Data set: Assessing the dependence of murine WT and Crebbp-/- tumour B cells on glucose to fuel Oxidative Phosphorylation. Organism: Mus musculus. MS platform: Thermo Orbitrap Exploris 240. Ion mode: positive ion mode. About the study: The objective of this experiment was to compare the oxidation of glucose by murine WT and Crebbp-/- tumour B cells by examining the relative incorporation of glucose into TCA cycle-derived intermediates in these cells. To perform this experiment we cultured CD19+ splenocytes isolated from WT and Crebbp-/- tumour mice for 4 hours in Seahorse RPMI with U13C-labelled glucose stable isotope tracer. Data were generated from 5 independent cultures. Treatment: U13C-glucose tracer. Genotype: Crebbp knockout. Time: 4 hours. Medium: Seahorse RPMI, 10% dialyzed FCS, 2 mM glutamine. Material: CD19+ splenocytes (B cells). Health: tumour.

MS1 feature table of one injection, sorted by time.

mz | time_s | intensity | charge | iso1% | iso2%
134.058 | 475 | 7.3e4 | - | - | -
700.150 | 475 | 6.6e4 | - | - | -
514.149 | 475 | 6.6e4 | - | - | -
88.039 | 475 | 5.8e4 | - | - | -
196.057 | 475 | 5.3e4 | - | - | -
314.179 | 475 | 5.2e4 | - | - | -
155.043 | 476 | 6.0e5 | - | - | -
370.052 | 476 | 3.6e5 | 1 | 22 | -
177.025 | 476 | 3.4e5 | - | - | -
426.048 | 476 | 2.3e5 | - | - | -
431.065 | 476 | 1.4e5 | 1 | 42 | -
563.172 | 476 | 1.1e5 | - | - | -
448.030 | 476 | 7.8e4 | - | - | -
279.159 | 476 | 7.2e4 | - | - | -
365.106 | 476 | 6.3e4 | - | - | -
171.017 | 476 | 5.6e4 | - | - | -
287.096 | 476 | 5.6e4 | - | - | -
366.118 | 476 | 5.2e4 | - | - | -
447.691 | 476 | 5.1e4 | - | - | -
184.073 | 477 | 7.5e5 | - | - | -
344.149 | 477 | 3.8e5 | 1 | 14 | -
637.136 | 477 | 3.0e5 | 1 | 22 | -
642.153 | 477 | 1.4e5 | - | - | -
388.113 | 477 | 1.3e5 | - | - | -
349.067 | 477 | 1.2e5 | - | - | -
182.084 | 477 | 6.5e4 | - | - | -
576.193 | 477 | 5.7e4 | - | - | -
388.342 | 477 | 5.4e4 | - | - | -
87.044 | 478 | 7.9e5 | - | - | -
376.073 | 478 | 6.9e4 | - | - | -
366.131 | 478 | 5.3e4 | - | - | -
471.077 | 479 | 6.6e4 | - | - | -
227.164 | 479 | 6.4e4 | - | - | -
234.074 | 479 | 5.5e4 | - | - | -
214.088 | 479 | 5.5e4 | - | - | -
118.086 | 480 | 6.3e5 | - | - | -
175.123 | 480 | 4.5e5 | - | - | -
332.562 | 480 | 1.0e5 | - | - | -
668.130 | 480 | 8.9e4 | - | - | -
148.060 | 481 | 1.1e6 | - | - | -
669.134 | 481 | 6.4e5 | - | - | -
675.154 | 481 | 9.3e4 | - | - | -
686.099 | 481 | 7.6e4 | - | - | -
655.155 | 481 | 7.3e4 | - | - | -
226.107 | 481 | 5.7e4 | - | - | -
95.061 | 482 | 1.0e6 | - | - | -
664.117 | 482 | 6.7e5 | 1 | 25 | 24
316.162 | 482 | 3.3e5 | - | - | -
671.140 | 482 | 1.2e5 | - | - | -
335.070 | 482 | 8.3e4 | - | - | -
478.092 | 482 | 7.4e4 | - | - | -
212.081 | 482 | 7.2e4 | - | - | -
557.126 | 482 | 5.2e4 | - | - | -
352.055 | 483 | 2.5e5 | - | - | -
542.165 | 483 | 1.2e5 | - | - | -
105.068 | 483 | 9.3e4 | - | - | -
691.116 | 483 | 7.7e4 | - | - | -
667.127 | 483 | 7.4e4 | - | - | -
291.069 | 483 | 7.3e4 | - | - | -
541.148 | 483 | 7.1e4 | - | - | -
275.091 | 483 | 6.9e4 | - | - | -
212.143 | 483 | 6.3e4 | - | - | -
80.050 | 483 | 6.1e4 | - | - | -
677.137 | 483 | 5.8e4 | - | - | -
660.171 | 483 | 5.7e4 | - | - | -
104.056 | 483 | 5.6e4 | - | - | -
674.150 | 484 | 2.2e5 | - | - | -
301.143 | 484 | 1.5e5 | - | - | -
670.137 | 484 | 1.5e5 | - | - | -
346.038 | 484 | 1.1e5 | - | - | -
653.122 | 484 | 7.5e4 | - | - | -
128.071 | 484 | 7.4e4 | - | - | -
326.108 | 484 | 6.9e4 | - | - | -
80.037 | 484 | 5.5e4 | - | - | -
76.021 | 484 | 5.2e4 | - | - | -
149.064 | 485 | 5.3e5 | - | - | -
615.175 | 485 | 3.6e5 | 1 | 28 | -
313.108 | 485 | 3.5e5 | - | - | -
637.157 | 485 | 2.4e5 | 1 | 29 | -
486.281 | 485 | 2.4e5 | 1 | 34 | -
309.089 | 485 | 1.6e5 | - | - | -
317.154 | 485 | 1.2e5 | - | - | -
177.033 | 485 | 7.9e4 | - | - | -
323.145 | 485 | 6.7e4 | - | - | -
233.059 | 485 | 6.3e4 | - | - | -
374.037 | 485 | 6.2e4 | - | - | -
77.023 | 485 | 5.8e4 | - | - | -
312.105 | 485 | 5.5e4 | - | - | -
541.161 | 486 | 6.6e5 | - | - | -
306.076 | 486 | 2.7e5 | - | - | -
563.143 | 486 | 9.7e4 | - | - | -
179.048 | 486 | 8.7e4 | - | - | -
335.090 | 486 | 8.4e4 | - | - | -
345.084 | 486 | 8.1e4 | - | - | -
385.197 | 486 | 7.0e4 | - | - | -
323.102 | 486 | 6.5e4 | - | - | -
337.579 | 486 | 6.4e4 | - | - | -
524.196 | 486 | 5.3e4 | - | - | -
190.957 | 486 | 5.2e4 | - | - | -
118.086 | 487 | 1.1e6 | - | - | -
